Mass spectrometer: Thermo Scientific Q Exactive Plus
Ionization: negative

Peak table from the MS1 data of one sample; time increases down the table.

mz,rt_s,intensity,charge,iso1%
365.1359,150,1.2e5,1,17
227.9976,151,3.1e5,1,8
121.0297,152,1.9e5,-,-
112.9857,152,4.5e5,-,-
191.0564,152,9.7e4,-,-
117.0558,153,6.9e5,1,5
116.9287,153,3.8e5,-,-
583.7401,155,9.9e4,2,69
112.9857,156,4.8e5,-,-
310.0025,156,3.2e5,-,-
96.9696,156,2.0e5,-,-
305.0824,157,2.6e5,-,-
332.1831,157,1.6e5,1,15
406.1623,157,5.6e5,1,20
277.0600,157,2.3e5,1,13
112.9856,158,4.6e5,-,-
300.0663,158,3.6e5,-,-
308.9946,158,1.9e5,-,-
144.0668,158,1.8e5,-,-
355.0763,158,1.2e5,1,12
173.0822,158,1.0e5,1,14
318.0102,160,2.2e5,-,-
277.1195,160,1.2e5,1,15
345.1782,161,3.1e5,1,17
474.0736,161,2.1e5,1,24
360.1780,161,1.9e5,1,16
593.1472,161,1.7e5,1,42
712.2206,161,1.5e5,1,53
428.0678,161,1.3e5,-,-
355.0000,161,8.8e4,-,-
232.0594,161,5.6e5,1,11
429.0757,161,4.7e5,1,26
312.0953,161,3.2e5,1,11
375.0909,161,1.8e5,1,11
437.0836,161,1.6e5,1,31
165.0692,161,1.4e5,-,-
147.0453,162,9.0e5,1,8
112.9857,162,5.2e5,-,-
161.0458,162,4.6e5,-,-
146.9661,162,2.6e5,-,-
404.1049,162,1.8e5,1,16
548.1493,162,1.6e5,1,31
210.0775,162,1.5e5,1,13
329.1509,162,1.2e5,1,20
351.1330,162,1.0e5,1,24
351.0055,163,1.3e5,-,-
280.1153,164,3.8e5,1,10
145.0508,165,9.1e4,-,-
327.1678,166,3.5e5,1,15
206.9971,168,9.2e4,-,-
301.1522,168,1.0e5,-,-
141.0196,169,2.2e5,1,7
374.1573,171,4.2e5,1,15
89.0245,171,7.0e5,-,-
299.1365,172,1.2e5,-,-
406.1294,172,9.7e4,1,17
253.1310,172,6.5e5,1,12
161.0458,173,5.5e5,1,6
198.9366,173,4.5e5,-,-
300.1569,173,3.5e5,1,12
210.8676,173,1.2e5,-,-
237.8866,175,1.2e5,-,-
164.0719,176,5.2e5,-,-
307.1263,177,1.1e5,1,10
258.1462,178,1.5e5,1,12
201.1248,180,3.2e5,1,10
303.1023,181,1.2e5,1,14
562.1762,182,5.4e5,1,24
346.1622,182,3.1e5,1,16
158.0824,183,5.8e5,1,7
146.9388,184,2.2e5,1,3
288.1568,184,1.1e5,-,-
302.1360,185,2.6e5,1,13
87.0452,185,1.2e5,-,-
112.9856,187,4.3e5,-,-
258.0082,188,1.2e5,1,9
247.1125,188,1.1e5,1,11
315.1677,188,1.1e5,1,15
293.1145,190,4.4e5,1,17
332.1829,190,2.9e5,1,15
88.9881,191,7.3e5,-,-
225.0883,192,3.1e5,1,12
294.1309,192,2.3e5,1,10
89.0245,192,7.8e5,-,-
345.1781,193,1.7e5,1,15
332.0315,193,9.0e4,1,11
318.1672,194,1.7e5,1,15
328.1516,195,1.7e5,1,16
391.1118,197,1.3e5,1,16
360.1779,199,1.5e5,1,18
244.1305,200,3.9e5,1,10
308.1102,200,2.2e5,1,10
112.9856,200,4.4e5,-,-
396.1270,200,1.6e5,-,-
491.2362,200,9.3e4,1,21
267.0964,200,9.2e4,1,12
227.1040,201,5.9e5,1,12
130.0874,201,5.4e5,-,-
168.0304,201,2.3e5,1,8
89.0245,202,7.6e5,-,-
317.1257,202,1.9e5,1,16
322.1258,202,1.4e5,1,13
505.2519,202,1.3e5,1,21
330.1673,202,1.2e5,1,15
281.0993,202,5.5e5,-,-
281.1110,202,9.2e4,1,10
393.1419,203,1.8e5,1,18
112.9857,205,4.6e5,-,-
117.0558,207,2.4e5,-,-
89.0245,208,6.9e5,-,-
258.1462,208,1.0e5,-,-
241.8992,208,8.8e4,-,-
214.8803,209,8.9e4,-,-
207.0876,210,5.6e5,1,8
190.9287,210,3.0e5,-,-
235.9263,210,4.3e5,-,-
89.0245,212,7.0e5,-,-
112.9857,213,4.7e5,-,-
315.1678,213,2.1e5,1,17
340.1418,213,9.7e4,1,24
207.9314,213,4.3e5,-,-
316.1516,214,9.7e5,1,14
359.1576,215,4.7e5,1,16
201.1247,218,2.1e5,1,10
430.1945,218,1.5e5,1,20
89.0245,220,7.4e5,-,-
216.9814,220,1.1e5,1,8
255.0966,220,8.9e4,-,-
88.9881,222,5.0e5,-,-
294.1309,222,1.0e5,-,-
290.1148,223,2.4e5,1,16
279.1351,224,2.3e5,1,15
221.0934,225,5.6e5,1,11
245.0971,227,7.2e5,1,11
203.0829,228,6.5e5,1,12
788.2749,228,1.6e5,2,64
811.2782,229,1.5e5,2,66
330.1673,229,2.5e5,1,15
491.2361,229,1.9e5,1,23
267.0965,229,1.4e5,1,14
345.0398,229,9.1e4,1,16
308.1102,230,4.9e5,1,10
344.0314,230,1.0e5,-,-
301.1521,232,2.0e5,1,12
366.1308,232,1.2e5,1,16
730.2282,232,1.4e5,2,58
707.2254,232,1.4e5,2,86
475.2049,232,1.0e5,1,19
206.0460,233,2.7e5,-,-
461.1891,233,2.0e5,1,20
89.0245,234,7.8e5,-,-
446.2046,234,9.9e4,-,-
322.1257,234,1.6e5,-,-
261.0918,235,2.5e5,1,12
316.1515,236,7.9e5,1,14
331.1413,236,7.5e5,1,20
323.1249,236,1.9e5,1,17
340.1151,236,3.1e5,1,14
394.1368,236,1.5e5,1,23
555.2461,236,1.3e5,1,30
345.1069,236,9.8e4,1,24
359.1575,237,4.4e5,1,14
554.1405,237,1.2e5,1,22
149.0278,238,2.4e5,-,-
194.0460,238,9.7e5,1,9
512.2842,238,9.7e4,1,27
344.1829,239,1.0e5,1,13
96.9601,239,4.2e5,-,-
304.1305,241,5.0e5,1,17
360.1415,241,2.9e5,1,16
188.9865,242,3.7e5,1,7
184.0617,242,1.8e5,1,9
89.0245,242,7.2e5,-,-
112.9856,242,5.3e5,-,-
297.1433,243,1.1e5,1,16
374.0784,243,9.2e4,1,18
286.1775,244,1.3e5,1,13
252.1356,245,9.4e4,1,12
253.1196,245,6.2e5,1,13
193.0620,246,2.1e5,1,8
373.1729,247,2.0e5,1,18
318.1097,248,2.9e5,1,15
502.2158,250,2.7e5,1,25
472.2050,250,1.8e5,1,22
399.1886,250,1.5e5,1,16
443.2149,250,1.3e5,1,19
639.3838,250,9.8e4,1,29
293.1146,250,8.9e4,-,-
149.0278,251,1.0e6,-,-
145.0508,252,3.8e5,1,7
261.0077,252,2.7e5,1,10
242.0131,252,6.3e5,1,9
246.9920,252,1.3e5,1,10
360.1416,253,6.4e5,1,16
176.0389,255,6.4e5,1,6
302.1360,255,5.9e5,1,13
329.1832,258,1.1e5,1,15
223.0726,258,9.3e4,1,10
180.0668,258,9.0e4,-,-
251.1039,259,2.2e5,1,13
